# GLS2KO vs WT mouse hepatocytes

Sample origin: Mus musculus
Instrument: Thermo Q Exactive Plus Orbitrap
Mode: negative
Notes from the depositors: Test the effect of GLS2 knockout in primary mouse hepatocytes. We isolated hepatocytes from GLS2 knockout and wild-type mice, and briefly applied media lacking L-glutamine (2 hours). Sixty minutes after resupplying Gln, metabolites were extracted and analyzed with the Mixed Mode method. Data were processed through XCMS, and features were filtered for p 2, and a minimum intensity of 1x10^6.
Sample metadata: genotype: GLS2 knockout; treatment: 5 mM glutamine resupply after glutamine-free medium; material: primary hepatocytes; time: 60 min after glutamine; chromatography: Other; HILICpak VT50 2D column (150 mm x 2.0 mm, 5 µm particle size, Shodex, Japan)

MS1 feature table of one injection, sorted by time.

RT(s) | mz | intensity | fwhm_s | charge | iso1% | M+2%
293 | 126.9255 | 5.0e4 | 19 | - | - | -
293 | 126.8859 | 4.8e4 | 5 | - | - | -
295 | 215.8381 | 1.4e5 | 4 | - | - | -
296 | 127.0517 | 1.8e5 | 4 | - | - | -
298 | 126.9514 | 4.8e4 | 17 | - | - | -
298 | 126.8851 | 3.9e4 | 11 | - | - | -
300 | 126.7599 | 1.9e5 | 9 | - | - | -
300 | 127.0519 | 1.8e5 | 3 | - | - | -
300 | 126.8852 | 4.8e4 | 6 | - | - | -
300 | 112.8636 | 4.4e4 | 4 | - | - | -
303 | 112.8632 | 6.5e4 | 4 | - | - | -
303 | 114.9901 | 7.2e4 | 25 | - | - | -
303 | 127.6028 | 4.5e4 | 18 | - | - | -
306 | 330.8683 | 6.2e4 | 43 | - | - | -
306 | 466.8435 | 5.3e4 | 71 | - | - | -
308 | 215.8381 | 1.9e5 | 21 | - | - | -
309 | 242.1767 | 2.1e5 | 13 | 1 | 14 | -
309 | 316.7400 | 1.8e5 | 24 | - | - | -
309 | 242.0651 | 1.6e5 | 44 | - | - | -
309 | 83.0253 | 1.1e5 | 17 | - | - | -
309 | 372.9372 | 9.4e4 | 20 | - | - | -
309 | 398.8561 | 7.7e4 | 69 | - | - | -
309 | 318.7382 | 7.1e4 | 23 | - | - | -
309 | 310.0528 | 6.7e4 | 31 | 1 | 14 | -
309 | 160.0618 | 6.7e4 | 17 | - | - | -
309 | 198.0752 | 4.9e4 | 24 | - | - | -
309 | 534.8306 | 4.8e4 | 19 | - | - | -
309 | 126.2134 | 4.7e4 | 7 | - | - | -
309 | 278.9716 | 4.4e4 | 29 | - | - | -
309 | 175.0809 | 3.9e4 | 34 | - | - | -
310 | 69.0096 | 7.7e4 | 9 | - | - | -
310 | 217.8363 | 7.1e4 | 32 | - | - | -
310 | 173.1016 | 5.3e4 | 39 | - | - | -
311 | 114.9365 | 2.6e5 | 20 | - | - | -
311 | 102.0563 | 2.2e5 | 23 | - | - | -
311 | 83.0253 | 1.4e5 | 8 | - | - | -
311 | 116.9348 | 1.1e5 | 19 | - | - | -
311 | 85.0045 | 8.4e4 | 32 | - | - | -
311 | 89.0246 | 8.1e4 | 28 | - | - | -
311 | 158.0825 | 6.1e4 | 20 | 1 | 6 | -
311 | 87.0089 | 6.0e4 | 30 | - | - | -
311 | 228.9945 | 5.9e4 | 20 | - | - | -
311 | 127.6020 | 5.5e4 | 9 | - | - | -
311 | 125.0182 | 3.9e4 | 24 | - | - | -
312 | 142.9964 | 1.6e5 | 44 | - | - | -
312 | 300.9222 | 1.5e5 | 15 | 1 | 8 | -
312 | 302.1018 | 1.1e5 | 14 | 1 | 11 | -
312 | 262.8803 | 1.1e5 | 31 | - | - | -
312 | 144.0668 | 1.0e5 | 50 | - | - | -
312 | 224.9035 | 1.0e5 | 13 | - | - | -
312 | 187.1092 | 5.6e4 | 20 | - | - | -
312 | 306.9692 | 5.5e4 | 11 | 1 | 6 | -
312 | 119.0353 | 3.9e4 | 8 | - | - | -
313 | 250.8408 | 1.1e5 | 13 | - | - | -
313 | 270.8127 | 9.4e4 | 20 | - | - | -
313 | 96.9603 | 9.2e4 | 44 | - | - | -
313 | 170.0438 | 6.6e4 | 30 | - | - | -
313 | 378.0408 | 4.5e4 | 23 | - | - | -
314 | 89.0246 | 8.5e4 | 17 | - | - | -
314 | 179.0565 | 5.8e4 | 15 | - | - | -
314 | 126.8583 | 5.3e4 | 12 | - | - | -
314 | 126.8847 | 4.5e4 | 8 | - | - | -
314 | 102.9570 | 3.9e4 | 43 | - | - | -
315 | 130.0874 | 2.8e5 | 25 | - | - | -
315 | 101.0246 | 1.4e5 | 37 | - | - | -
315 | 69.0096 | 7.7e4 | 8 | - | - | -
315 | 126.5567 | 4.8e4 | 4 | - | - | -
316 | 264.8176 | 7.5e4 | 4 | - | - | -
316 | 126.9260 | 5.2e4 | 10 | - | - | -
316 | 126.8856 | 4.4e4 | 5 | - | - | -
316 | 126.2136 | 4.3e4 | 6 | - | - | -
316 | 400.9104 | 4.3e4 | 4 | - | - | -
317 | 332.9227 | 1.1e5 | 4 | - | - | -
317 | 126.9249 | 5.0e4 | 5 | - | - | -
318 | 348.8969 | 2.0e5 | 6 | 1 | 4 | 12
318 | 416.8843 | 5.2e4 | 4 | - | - | -
318 | 432.8585 | 1.2e5 | 6 | 1 | 6 | 21
318 | 516.8194 | 1.1e5 | 6 | 1 | 7 | 26
318 | 600.7819 | 6.6e4 | 8 | 1 | 9 | 29
319 | 282.9070 | 1.2e5 | 21 | - | - | -
319 | 450.8302 | 7.6e4 | 21 | - | - | -
319 | 684.7469 | 4.8e4 | 10 | - | - | -
320 | 129.1093 | 1.5e5 | 9 | - | - | -
320 | 113.1085 | 4.9e4 | 9 | - | - | -
321 | 128.8099 | 1.5e5 | 4 | - | - | -
322 | 532.7931 | 2.7e5 | 20 | - | - | -
322 | 616.7577 | 1.6e5 | 20 | 1 | 8 | 43
322 | 716.6941 | 1.3e5 | 17 | 1 | 11 | 59
322 | 534.7909 | 9.5e4 | 20 | 1 | 9 | 12
322 | 700.7203 | 9.5e4 | 20 | 1 | 14 | 49
322 | 784.6828 | 6.8e4 | 20 | 1 | 24 | 65
322 | 868.6453 | 4.2e4 | 15 | 1 | 33 | 64
323 | 632.7314 | 2.4e5 | 17 | 1 | 8 | 44
323 | 800.6565 | 8.1e4 | 11 | 1 | 18 | -
323 | 128.8110 | 6.0e4 | 7 | - | - | -
323 | 884.6189 | 4.0e4 | 15 | 1 | 32 | 86
326 | 214.9195 | 1.1e5 | 20 | 1 | 5 | -
327 | 381.8483 | 6.2e4 | 20 | - | - | -
327 | 802.6544 | 5.7e4 | 14 | - | - | -
327 | 83.0253 | 4.0e4 | 11 | - | - | -
330 | 100.9463 | 7.7e4 | 7 | - | - | -
330 | 69.0096 | 7.1e4 | 12 | - | - | -
337 | 124.9917 | 2.6e5 | 9 | - | - | -
337 | 121.0298 | 6.0e4 | 18 | - | - | -
337 | 96.9603 | 5.7e4 | 15 | - | - | -
341 | 172.9861 | 6.2e4 | 10 | - | - | -
342 | 158.9704 | 6.7e4 | 52 | - | - | -
342 | 164.0720 | 4.5e4 | 17 | - | - | -
345 | 127.0520 | 9.2e4 | 4 | - | - | -
346 | 171.0278 | 2.2e5 | 12 | 1 | 4 | -
347 | 126.8848 | 4.7e4 | 9 | - | - | -
347 | 69.0095 | 4.6e4 | 6 | - | - | -
348 | 116.0719 | 2.9e5 | 23 | - | - | -
348 | 126.7594 | 1.3e5 | 5 | - | - | -
348 | 102.9333 | 4.3e4 | 6 | - | - | -
349 | 103.1470 | 6.3e4 | 4 | - | - | -
349 | 129.1091 | 4.4e4 | 4 | - | - | -
350 | 126.9251 | 5.4e4 | 4 | - | - | -
352 | 126.8584 | 4.2e4 | 21 | - | - | -
353 | 126.9253 | 5.1e4 | 3 | - | - | -
354 | 130.0510 | 4.9e4 | 14 | - | - | -
355 | 142.0512 | 7.6e4 | 19 | 1 | 9 | -
356 | 126.8855 | 4.1e4 | 12 | - | - | -
356 | 258.0390 | 6.2e4 | 52 | - | - | -
357 | 125.0182 | 8.9e4 | 21 | - | - | -
357 | 228.9945 | 5.9e4 | 35 | - | - | -
358 | 126.7589 | 1.8e5 | 14 | - | - | -
358 | 278.8544 | 4.4e4 | 23 | - | - | -
358 | 178.0513 | 4.1e4 | 8 | - | - | -
359 | 71.0140 | 2.6e5 | 8 | 1 | 2 | -
359 | 126.7599 | 1.0e5 | 3 | - | - | -
359 | 127.0521 | 9.6e4 | 4 | - | - | -
359 | 85.0045 | 7.9e4 | 60 | - | - | -
359 | 126.2136 | 4.6e4 | 5 | - | - | -
360 | 127.0515 | 1.9e5 | 4 | - | - | -
360 | 116.9348 | 8.7e4 | 23 | - | - | -
360 | 187.1092 | 5.9e4 | 37 | - | - | -
360 | 127.6019 | 4.6e4 | 11 | - | - | -
361 | 160.0618 | 7.6e4 | 19 | - | - | -
361 | 148.9045 | 4.6e4 | 7 | - | - | -
362 | 146.9065 | 5.0e4 | 7 | - | - | -
363 | 126.9520 | 4.1e4 | 5 | - | - | -
364 | 215.8381 | 1.2e5 | 13 | - | - | -
364 | 83.0253 | 1.1e5 | 27 | - | - | -
365 | 69.0096 | 7.5e4 | 27 | - | - | -
365 | 148.0441 | 6.5e4 | 13 | - | - | -
365 | 126.2144 | 4.3e4 | 7 | - | - | -
365 | 127.0515 | 1.6e5 | 5 | - | - | -
365 | 101.0246 | 1.3e5 | 45 | 1 | 5 | -
365 | 316.7401 | 7.1e4 | 13 | - | - | -
365 | 126.8586 | 4.2e4 | 13 | - | - | -
365 | 224.9035 | 3.9e4 | 14 | - | - | -
366 | 127.6027 | 4.5e4 | 17 | - | - | -
367 | 102.0563 | 2.3e5 | 30 | 1 | 4 | -
367 | 114.9365 | 2.2e5 | 31 | 1 | 2 | 43
367 | 96.9603 | 9.9e4 | 31 | - | - | -
367 | 264.8177 | 7.2e4 | 14 | - | - | -
368 | 276.7999 | 2.9e5 | 12 | - | - | -
368 | 215.8382 | 1.3e5 | 4 | - | - | -
368 | 217.8363 | 5.4e4 | 16 | - | - | -
369 | 142.9964 | 9.4e4 | 23 | - | - | -
369 | 242.0652 | 8.7e4 | 16 | 1 | 7 | -
370 | 327.9075 | 1.7e5 | 17 | - | - | -
370 | 484.8717 | 1.1e5 | 3 | - | - | -
370 | 552.8584 | 8.8e4 | 3 | - | - | -
370 | 416.8848 | 7.6e4 | 4 | - | - | -
370 | 688.8385 | 6.5e4 | 3 | - | - | -
370 | 756.8270 | 5.9e4 | 3 | - | - | -
370 | 262.8803 | 5.2e4 | 6 | - | - | -
370 | 341.9233 | 4.1e4 | 15 | - | - | -
371 | 604.8733 | 2.8e5 | 5 | 1 | 10 | -
371 | 672.8619 | 2.1e5 | 4 | 1 | 12 | -
371 | 740.8507 | 1.8e5 | 4 | 1 | 14 | 2
371 | 808.8393 | 1.2e5 | 4 | - | - | -
371 | 876.8281 | 7.9e4 | 4 | - | - | -
371 | 171.0278 | 6.9e4 | 17 | - | - | -
371 | 944.8169 | 4.1e4 | 3 | - | - | -
372 | 766.8595 | 9.3e4 | 5 | 1 | 18 | -
372 | 834.8453 | 9.2e4 | 6 | 1 | 19 | -
372 | 800.8528 | 8.8e4 | 6 | - | - | -
372 | 732.8640 | 8.6e4 | 6 | - | - | -
372 | 698.8705 | 5.4e4 | 10 | - | - | -
372 | 868.8410 | 5.3e4 | 7 | - | - | -
372 | 902.8343 | 5.2e4 | 11 | - | - | -
373 | 126.7594 | 1.0e5 | 11 | - | - | -
373 | 249.3617 | 9.3e4 | 3 | - | - | -
373 | 248.5593 | 9.1e4 | 3 | - | - | -
373 | 317.5246 | 6.3e4 | 3 | - | - | -
373 | 316.3720 | 6.2e4 | 3 | - | - | -
373 | 113.5712 | 5.8e4 | 3 | - | - | -
373 | 180.7245 | 5.1e4 | 3 | - | - | -
373 | 112.4053 | 5.7e4 | 5 | - | - | -
374 | 658.8927 | 6.2e4 | 13 | - | - | -
376 | 113.0019 | 7.8e4 | 4 | - | - | -
376 | 113.0247 | 7.1e4 | 9 | - | - | -
377 | 113.0032 | 1.1e5 | 10 | - | - | -
378 | 759.3743 | 1.2e5 | 11 | 2 | 46 | -
378 | 725.3786 | 1.0e5 | 10 | - | - | -
378 | 793.3677 | 1.0e5 | 13 | 2 | 139 | -
378 | 895.3499 | 7.8e4 | 12 | - | - | -
378 | 929.3419 | 6.1e4 | 11 | 2 | 99 | -
378 | 622.8946 | 5.7e4 | 10 | - | - | -
379 | 894.8476 | 1.9e5 | 13 | 1 | 20 | -
379 | 691.3857 | 7.2e4 | 12 | 2 | 50 | -
379 | 657.3900 | 3.9e4 | 12 | - | - | -
379 | 827.3606 | 9.8e4 | 11 | 2 | 58 | -
379 | 861.3563 | 8.8e4 | 12 | 2 | 105 | -
379 | 113.5708 | 6.2e4 | 7 | - | - | -
379 | 69.0096 | 6.0e4 | 13 | - | - | -
379 | 249.3616 | 4.7e4 | 10 | - | - | -
380 | 113.0020 | 8.9e4 | 4 | - | - | -
380 | 113.5714 | 7.8e4 | 16 | - | - | -
380 | 112.6929 | 5.9e4 | 4 | - | - | -
380 | 113.2792 | 5.0e4 | 4 | - | - | -
381 | 113.1092 | 2.2e5 | 4 | - | - | -
381 | 84.9909 | 7.9e4 | 17 | - | - | -
381 | 112.4052 | 6.0e4 | 6 | - | - | -
384 | 327.9705 | 2.4e5 | 3 | - | - | -
384 | 395.9584 | 1.8e5 | 3 | - | - | -
384 | 463.9456 | 1.3e5 | 3 | - | - | -
384 | 645.0195 | 1.1e5 | 3 | - | - | -
384 | 531.9327 | 1.1e5 | 3 | - | - | -
384 | 113.0028 | 9.9e4 | 9 | - | - | -
384 | 112.9464 | 6.8e4 | 9 | - | - | -
384 | 112.9682 | 5.3e4 | 12 | - | - | -
384 | 667.9105 | 4.7e4 | 3 | - | - | -
384 | 735.8982 | 4.3e4 | 3 | - | - | -
384 | 854.9205 | 3.8e4 | 3 | - | - | -
385 | 509.0421 | 2.5e5 | 3 | - | - | -
385 | 259.9826 | 2.2e5 | 4 | - | - | -
385 | 376.9047 | 1.5e5 | 3 | - | - | -
385 | 577.0307 | 1.5e5 | 3 | - | - | -
385 | 112.4046 | 7.8e4 | 16 | - | - | -
385 | 113.0246 | 6.1e4 | 4 | - | - | -
386 | 308.9169 | 2.9e5 | 3 | - | - | -
386 | 364.8787 | 2.4e5 | 3 | - | - | -
386 | 112.8635 | 2.3e5 | 3 | - | - | -
386 | 83.0253 | 2.1e5 | 4 | - | - | -
386 | 366.8758 | 1.6e5 | 3 | - | - | -
386 | 172.9416 | 1.6e5 | 3 | - | - | -
386 | 363.0384 | 1.5e5 | 3 | - | - | -
386 | 380.7151 | 1.4e5 | 5 | - | - | -
386 | 354.8500 | 1.3e5 | 3 | - | - | -
386 | 276.7998 | 1.1e5 | 3 | - | - | -
386 | 420.9973 | 6.4e4 | 3 | - | - | -
386 | 300.8851 | 5.1e4 | 3 | - | - | -
386 | 365.0356 | 4.3e4 | 4 | - | - | -
386 | 232.8974 | 4.1e4 | 3 | - | - | -
386 | 249.9538 | 4.0e4 | 3 | - | - | -
386 | 189.0408 | 8.5e4 | 3 | - | - | -
386 | 102.8502 | 8.2e4 | 6 | - | - | -
386 | 98.8485 | 5.3e4 | 4 | - | - | -
386 | 127.6022 | 5.2e4 | 3 | - | - | -
387 | 95.0196 | 2.4e5 | 9 | - | - | -
387 | 410.9685 | 2.4e5 | 6 | 1 | 8 | 99
387 | 470.9241 | 1.6e5 | 6 | - | - | -
387 | 239.9251 | 1.5e5 | 7 | - | - | -
387 | 528.8821 | 1.4e5 | 6 | - | - | -
387 | 468.9273 | 1.3e5 | 4 | - | - | -
387 | 103.0636 | 1.2e5 | 4 | - | - | -
387 | 299.8807 | 1.2e5 | 5 | - | - | -
387 | 237.4652 | 1.1e5 | 3 | - | - | -
387 | 241.9222 | 1.1e5 | 6 | - | - | -
387 | 297.8839 | 1.0e5 | 7 | - | - | -
387 | 357.8398 | 9.7e4 | 7 | - | - | -
387 | 384.0893 | 9.4e4 | 7 | - | - | -
387 | 475.1912 | 9.2e4 | 3 | - | - | -
387 | 472.9209 | 8.4e4 | 6 | - | - | -
387 | 82.0300 | 7.5e4 | 6 | - | - | -
387 | 236.7185 | 7.5e4 | 5 | - | - | -
387 | 414.9625 | 7.2e4 | 6 | - | - | -
387 | 215.1041 | 7.1e4 | 3 | - | - | -
387 | 355.8428 | 7.1e4 | 7 | - | - | -
387 | 526.8853 | 7.0e4 | 3 | - | - | -
387 | 99.0498 | 6.9e4 | 3 | - | - | -
387 | 415.7989 | 6.7e4 | 5 | - | - | -
387 | 586.8424 | 6.2e4 | 6 | - | - | -
387 | 530.8789 | 6.1e4 | 6 | - | - | -
387 | 359.8368 | 6.0e4 | 4 | - | - | -
387 | 588.8391 | 5.8e4 | 4 | - | - | -
387 | 79.9576 | 5.7e4 | 7 | - | - | -
387 | 646.7992 | 5.7e4 | 6 | - | - | -
387 | 238.0887 | 5.4e4 | 6 | - | - | -
387 | 187.0728 | 4.9e4 | 3 | - | - | -
387 | 71.0072 | 4.6e4 | 4 | - | - | -
387 | 531.7152 | 4.5e4 | 4 | - | - | -
387 | 473.7575 | 4.4e4 | 6 | - | - | -
387 | 73.0069 | 4.2e4 | 3 | - | - | -
387 | 238.0916 | 4.2e4 | 8 | - | - | -
387 | 475.7539 | 3.9e4 | 5 | - | - | -
388 | 126.7597 | 2.5e5 | 3 | - | - | -
388 | 93.0201 | 2.2e5 | 4 | - | - | -
388 | 92.8372 | 2.1e5 | 6 | - | - | -
388 | 362.1070 | 1.9e5 | 4 | - | - | -
388 | 95.0201 | 1.4e5 | 4 | - | - | -
388 | 94.8312 | 1.4e5 | 6 | - | - | -
388 | 497.1732 | 9.9e4 | 6 | 1 | 22 | -
388 | 215.0332 | 8.3e4 | 6 | - | - | -
388 | 103.0642 | 5.5e4 | 5 | - | - | -
388 | 417.7959 | 5.1e4 | 6 | - | - | -
388 | 357.0035 | 5.0e4 | 6 | - | - | -
388 | 92.9154 | 4.7e4 | 3 | - | - | -
388 | 750.5935 | 4.2e4 | 5 | - | - | -
388 | 413.8016 | 4.0e4 | 5 | - | - | -
388 | 704.7597 | 4.0e4 | 7 | - | - | -
388 | 762.7199 | 3.9e4 | 4 | - | - | -
389 | 74.0249 | 1.6e5 | 13 | - | - | -
389 | 130.0511 | 6.6e4 | 33 | - | - | -
389 | 92.9407 | 5.8e4 | 3 | - | - | -
389 | 160.0482 | 3.9e4 | 12 | - | - | -
390 | 92.8366 | 2.7e5 | 6 | - | - | -
390 | 94.8306 | 1.8e5 | 9 | - | - | -
390 | 92.9576 | 4.4e4 | 8 | - | - | -
391 | 440.6809 | 1.9e5 | 33 | - | - | -
391 | 274.7924 | 1.3e5 | 27 | - | - | -
391 | 390.7105 | 1.0e5 | 32 | - | - | -
391 | 108.9022 | 5.6e4 | 22 | - | - | -
392 | 156.8780 | 1.1e5 | 30 | - | - | -
392 | 332.7515 | 1.0e5 | 31 | - | - | -
392 | 800.4196 | 4.1e4 | 31 | - | - | -
393 | 94.9809 | 4.1e4 | 21 | - | - | -
395 | 92.4947 | 4.2e4 | 19 | - | - | -
395 | 93.3648 | 4.1e4 | 18 | - | - | -
396 | 134.0493 | 1.9e5 | 4 | - | - | -
397 | 214.8369 | 1.9e5 | 31 | - | - | -
397 | 823.4084 | 4.8e4 | 26 | - | - | -
397 | 766.4487 | 4.7e4 | 27 | - | - | -
397 | 450.6662 | 4.1e4 | 33 | - | - | -
398 | 619.5523 | 1.0e5 | 31 | - | - | -
398 | 92.8989 | 4.5e4 | 19 | - | - | -
399 | 558.5964 | 2.4e5 | 33 | - | - | -
399 | 796.4259 | 1.7e5 | 32 | 1 | 26 | -
399 | 616.5566 | 1.6e5 | 31 | - | - | -
399 | 448.6692 | 1.5e5 | 31 | - | - | -
399 | 498.6393 | 1.3e5 | 31 | - | - | -
399 | 93.0202 | 1.3e5 | 4 | - | - | -
399 | 649.5300 | 1.2e5 | 27 | - | - | -
399 | 677.5122 | 1.2e5 | 25 | - | - | -
399 | 674.5167 | 9.3e4 | 33 | 1 | 63 | -
399 | 647.5326 | 8.6e4 | 31 | - | - | -
399 | 95.0202 | 8.4e4 | 4 | - | - | -
399 | 621.5492 | 8.0e4 | 30 | - | - | -
399 | 591.5699 | 7.7e4 | 30 | - | - | -
399 | 737.4673 | 6.7e4 | 31 | - | - | -
399 | 707.4897 | 6.6e4 | 29 | - | - | -
399 | 852.3892 | 6.1e4 | 34 | - | - | -
399 | 763.4532 | 5.6e4 | 3 | - | - | -
399 | 740.4624 | 5.6e4 | 26 | - | - | -
399 | 705.4929 | 5.0e4 | 10 | - | - | -
399 | 593.5664 | 4.8e4 | 21 | - | - | -
399 | 587.5758 | 4.4e4 | 25 | - | - | -
399 | 850.3918 | 4.3e4 | 26 | - | - | -
399 | 681.5067 | 4.0e4 | 18 | - | - | -
400 | 197.8084 | 1.6e5 | 4 | - | - | -
402 | 682.5049 | 5.9e4 | 31 | - | - | -
402 | 825.4044 | 4.8e4 | 23 | - | - | -
403 | 592.5681 | 6.9e4 | 25 | - | - | -
403 | 102.0562 | 6.6e4 | 36 | - | - | -
403 | 132.8680 | 5.9e4 | 35 | - | - | -
403 | 764.4517 | 5.5e4 | 31 | - | - | -
403 | 508.6245 | 5.1e4 | 33 | - | - | -
403 | 856.3828 | 4.0e4 | 27 | - | - | -
404 | 618.5537 | 2.7e5 | 33 | - | - | -
404 | 738.4656 | 1.2e5 | 31 | 1 | 33 | -
404 | 134.8948 | 5.1e4 | 26 | - | - | -
405 | 620.5507 | 2.8e5 | 32 | - | - | -
405 | 676.5139 | 2.0e5 | 30 | - | - | -
405 | 794.4290 | 1.9e5 | 31 | 1 | 27 | -
405 | 680.5078 | 1.7e5 | 30 | - | - | -
405 | 622.5478 | 1.7e5 | 29 | - | - | -
405 | 174.0775 | 1.5e5 | 39 | - | - | -
405 | 736.4687 | 1.4e5 | 30 | - | - | -
405 | 798.4232 | 1.1e5 | 30 | - | - | -
405 | 94.8311 | 1.0e5 | 9 | - | - | -
405 | 589.5727 | 9.2e4 | 28 | - | - | -
405 | 650.5283 | 7.9e4 | 24 | - | - | -
405 | 617.5552 | 7.3e4 | 23 | - | - | -
405 | 706.4915 | 7.2e4 | 24 | - | - | -
405 | 679.5096 | 7.0e4 | 29 | - | - | -
405 | 126.2137 | 6.8e4 | 14 | - | - | -
405 | 624.5447 | 6.7e4 | 31 | 1 | 14 | -
405 | 735.4702 | 6.5e4 | 27 | - | - | -
405 | 790.4348 | 5.8e4 | 32 | - | - | -
405 | 651.5269 | 5.5e4 | 28 | - | - | -
405 | 158.0511 | 5.4e4 | 36 | - | - | -
405 | 765.4502 | 5.4e4 | 23 | - | - | -
405 | 126.8844 | 4.7e4 | 8 | - | - | -
405 | 792.4318 | 1.1e5 | 34 | 1 | 43 | -
405 | 146.0461 | 1.1e5 | 21 | - | - | -
405 | 556.5994 | 7.0e4 | 32 | - | - | -
405 | 708.4884 | 6.5e4 | 24 | 1 | 68 | 48
406 | 126.9256 | 8.0e4 | 5 | - | - | -
407 | 678.5110 | 2.5e5 | 32 | - | - | -
407 | 564.5877 | 1.5e5 | 34 | - | - | -
407 | 92.8372 | 9.8e4 | 10 | - | - | -
407 | 129.0389 | 9.3e4 | 29 | - | - | -
407 | 824.4063 | 6.4e4 | 24 | - | - | -
407 | 646.5346 | 5.2e4 | 30 | - | - | -
407 | 854.3858 | 5.1e4 | 32 | - | - | -
407 | 503.6318 | 4.7e4 | 16 | - | - | -
